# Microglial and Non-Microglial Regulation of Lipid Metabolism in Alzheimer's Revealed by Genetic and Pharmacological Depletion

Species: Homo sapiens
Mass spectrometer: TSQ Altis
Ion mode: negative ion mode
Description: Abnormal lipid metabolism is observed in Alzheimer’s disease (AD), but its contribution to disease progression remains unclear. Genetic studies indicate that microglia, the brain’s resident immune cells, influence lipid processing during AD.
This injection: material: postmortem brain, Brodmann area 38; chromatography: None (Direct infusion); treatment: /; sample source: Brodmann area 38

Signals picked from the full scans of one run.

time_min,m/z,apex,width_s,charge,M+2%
0.47,601.8,7.5e4,6,-,-
0.47,782.5,7.5e4,42,-,-
0.47,642.4,7.3e4,25,-,-
0.47,921.0,7.2e4,18,-,-
0.47,907.7,6.0e4,5,-,-
0.47,925.0,5.8e4,8,-,-
0.47,663.8,5.7e4,42,-,-
0.47,985.5,5.6e4,19,-,-
0.47,964.5,5.5e4,23,-,-
0.47,934.0,5.4e4,28,-,-
0.47,998.1,5.4e4,15,-,-
0.47,616.5,5.4e4,10,-,-
0.47,963.1,5.3e4,33,-,-
0.47,918.7,5.3e4,17,1,-
0.47,654.8,5.3e4,6,-,-
0.47,804.2,4.9e4,14,-,-
0.48,761.2,8.4e4,5,-,-
0.48,662.2,8.3e4,5,-,-
0.48,959.9,7.8e4,14,1,-
0.48,803.6,7.6e4,19,-,-
0.48,845.6,7.6e4,29,-,-
0.48,713.7,7.4e4,24,-,-
0.48,697.1,6.9e4,11,-,-
0.48,830.4,6.3e4,22,-,-
0.48,808.9,6.3e4,6,-,-
0.48,982.7,5.8e4,10,-,-
0.48,937.8,5.7e4,5,-,-
0.48,966.3,5.7e4,6,-,-
0.49,760.1,9.8e4,12,-,-
0.49,725.9,9.3e4,11,-,-
0.49,733.5,8.8e4,24,1,-
0.49,736.8,8.2e4,6,-,-
0.49,781.6,7.9e4,18,-,-
0.49,673.0,7.9e4,10,-,-
0.49,978.7,5.9e4,17,-,-
0.49,874.1,4.9e4,9,-,-
0.51,729.9,9.7e4,6,-,-
0.51,619.2,7.8e4,8,-,-
0.51,856.1,7.1e4,28,-,-
0.51,734.3,6.9e4,2,-,-
0.51,848.9,6.9e4,6,-,-
0.51,851.1,6.8e4,11,-,-
0.51,982.3,5.9e4,17,-,-
0.51,665.7,5.5e4,11,-,-
0.51,989.6,5.3e4,19,-,-
0.51,985.9,4.1e4,8,-,-
0.52,725.4,9.5e4,45,-,-
0.52,880.6,8.6e4,14,-,-
0.52,707.3,8.5e4,6,-,-
0.52,930.8,7.6e4,4,-,-
0.52,670.7,6.9e4,13,-,-
0.52,651.8,6.8e4,9,-,-
0.52,676.1,6.6e4,7,-,-
0.52,682.5,6.4e4,6,-,-
0.52,940.1,6.3e4,15,-,-
0.52,660.1,6.2e4,21,-,-
0.52,968.3,5.5e4,5,-,-
0.52,620.6,5.0e4,5,-,-
0.52,931.3,4.9e4,16,-,-
0.53,703.2,8.9e4,6,-,-
0.53,647.8,8.1e4,6,-,-
0.53,628.6,6.6e4,8,-,-
0.53,974.7,6.6e4,5,-,-
0.53,995.4,5.4e4,16,-,-
0.53,993.5,5.4e4,6,-,-
0.53,926.7,5.4e4,29,-,-
0.53,913.9,5.1e4,9,-,-
0.53,908.3,4.9e4,13,-,-
0.53,938.4,4.9e4,11,-,-
0.53,923.0,4.7e4,5,-,-
0.53,990.3,4.5e4,19,-,-
0.53,973.1,4.1e4,4,-,-
0.55,710.0,8.6e4,18,-,-
0.55,674.4,8.4e4,10,-,-
0.55,858.3,6.3e4,14,-,-
0.55,973.8,6.0e4,10,-,-
0.55,987.3,5.9e4,14,-,-
0.55,633.2,5.8e4,14,-,-
0.55,706.3,5.7e4,15,-,-
0.55,604.1,5.5e4,14,-,-
0.55,936.4,5.2e4,27,-,-
0.55,616.8,5.0e4,10,-,-
0.55,943.1,4.3e4,9,-,-
0.55,954.9,4.1e4,10,-,-
0.56,811.3,8.4e4,10,-,-
0.56,763.3,8.4e4,8,-,-
0.56,852.5,8.0e4,19,-,-
0.56,933.0,6.1e4,5,-,-
0.56,879.6,6.1e4,13,-,-
0.56,977.8,6.1e4,8,-,-
0.56,934.9,5.7e4,11,-,-
0.56,872.1,5.5e4,14,-,-
0.57,773.0,1.3e5,8,1,-
0.57,602.4,9.8e4,34,-,-
0.57,618.0,6.9e4,28,-,-
0.57,718.1,6.6e4,6,-,-
0.57,630.4,6.4e4,17,-,-
0.57,692.6,6.4e4,6,-,-
0.57,722.1,5.9e4,15,-,-
0.57,891.2,5.9e4,6,-,-
0.57,626.2,4.8e4,13,-,-
0.57,956.9,4.8e4,10,-,-
0.59,731.6,9.1e4,26,-,-
0.59,761.9,8.9e4,28,-,-
0.59,864.8,7.7e4,14,-,-
0.59,920.5,7.1e4,6,1,-
0.59,651.2,6.6e4,7,-,-
0.59,906.5,6.1e4,29,-,-
0.59,615.2,6.1e4,20,-,-
0.59,676.7,6.0e4,12,-,-
0.59,882.9,6.0e4,10,-,-
0.59,860.2,5.8e4,20,-,-
0.59,993.9,4.4e4,17,-,-
0.60,730.3,1.3e5,5,-,-
0.60,818.9,7.4e4,6,-,-
0.60,675.7,7.1e4,21,-,-
0.60,893.0,6.7e4,6,-,-
0.60,863.5,6.3e4,19,-,-
0.60,916.4,6.3e4,24,-,-
0.60,683.0,6.3e4,18,-,-
0.60,755.9,6.2e4,4,-,-
0.60,632.9,6.0e4,3,-,-
0.60,670.2,5.8e4,9,-,-
0.60,929.3,5.6e4,21,-,-
0.60,990.7,4.3e4,14,-,-
0.60,895.1,3.6e4,6,-,-
0.61,744.8,1.5e5,5,-,-
0.61,700.5,1.5e5,49,-,-
0.61,684.3,1.1e5,9,-,-
0.61,754.5,9.6e4,46,-,-
0.61,861.4,7.6e4,11,-,-
0.61,685.0,6.8e4,6,-,-
0.61,975.1,6.6e4,8,-,-
0.61,616.0,6.1e4,9,-,-
0.61,911.8,4.9e4,15,-,-
0.61,980.6,4.8e4,18,-,-
0.61,624.6,4.0e4,16,-,-
0.63,828.7,8.0e4,15,-,-
0.63,846.7,7.4e4,26,-,-
0.63,646.6,7.0e4,17,-,-
0.63,867.7,6.8e4,18,-,-
0.63,994.8,6.3e4,7,-,-
0.63,905.3,6.3e4,13,-,-
0.63,681.3,5.4e4,15,-,-
0.63,613.9,5.3e4,17,-,-
0.63,629.5,4.7e4,4,-,-
0.64,757.5,2.0e5,7,-,-
0.64,742.9,1.5e5,20,-,-
0.64,744.1,1.3e5,13,-,-
0.64,741.0,8.5e4,10,-,-
0.64,650.1,6.9e4,16,-,-
0.64,740.2,6.4e4,5,-,-
0.64,637.2,5.5e4,20,-,-
0.64,880.9,5.2e4,13,-,-
0.64,609.5,4.9e4,25,-,-
0.64,707.6,4.0e4,6,-,-
0.64,653.6,3.5e4,6,-,-
0.65,718.6,9.7e4,42,1,-
0.65,915.4,7.1e4,18,-,-
0.65,604.8,6.7e4,9,-,-
0.65,723.0,6.3e4,14,-,-
0.65,666.2,6.3e4,24,-,-
0.65,645.9,6.1e4,6,-,-
0.65,620.2,5.8e4,26,-,-
0.65,983.1,5.4e4,7,-,-
0.65,924.0,5.1e4,10,-,-
0.65,970.9,5.0e4,17,-,-
0.65,852.1,4.6e4,4,-,-
0.67,843.9,7.8e4,6,-,-
0.67,800.2,7.4e4,7,-,-
0.67,865.1,7.1e4,6,1,-
0.67,692.1,6.8e4,5,-,-
0.67,908.7,6.4e4,11,-,-
0.67,826.5,6.2e4,7,-,-
0.67,911.3,6.2e4,9,-,-
0.67,721.0,6.1e4,12,-,-
0.67,922.5,5.4e4,15,-,-
0.67,996.4,5.4e4,6,-,-
0.67,639.8,5.3e4,22,-,-
0.67,668.7,5.3e4,11,-,-
0.67,958.5,5.1e4,13,-,-
0.67,962.4,5.0e4,16,-,-
0.67,945.3,5.0e4,17,-,-
0.67,946.6,4.6e4,16,-,-
0.68,925.3,6.3e4,17,-,-
0.68,947.1,6.2e4,12,-,-
0.68,978.4,6.1e4,13,-,-
0.68,603.9,6.0e4,9,-,-
0.68,669.7,5.4e4,4,-,-
0.68,972.2,4.7e4,6,-,-
0.69,814.2,7.9e4,11,-,-
0.69,793.9,7.7e4,7,-,-
0.69,754.3,7.7e4,8,-,-
0.69,847.0,6.4e4,5,-,-
0.69,889.9,6.3e4,9,-,-
0.69,910.6,6.3e4,18,-,-
0.69,628.3,6.3e4,16,-,-
0.69,892.6,6.2e4,7,-,-
0.69,671.6,6.1e4,26,-,-
0.69,986.1,6.1e4,14,-,-
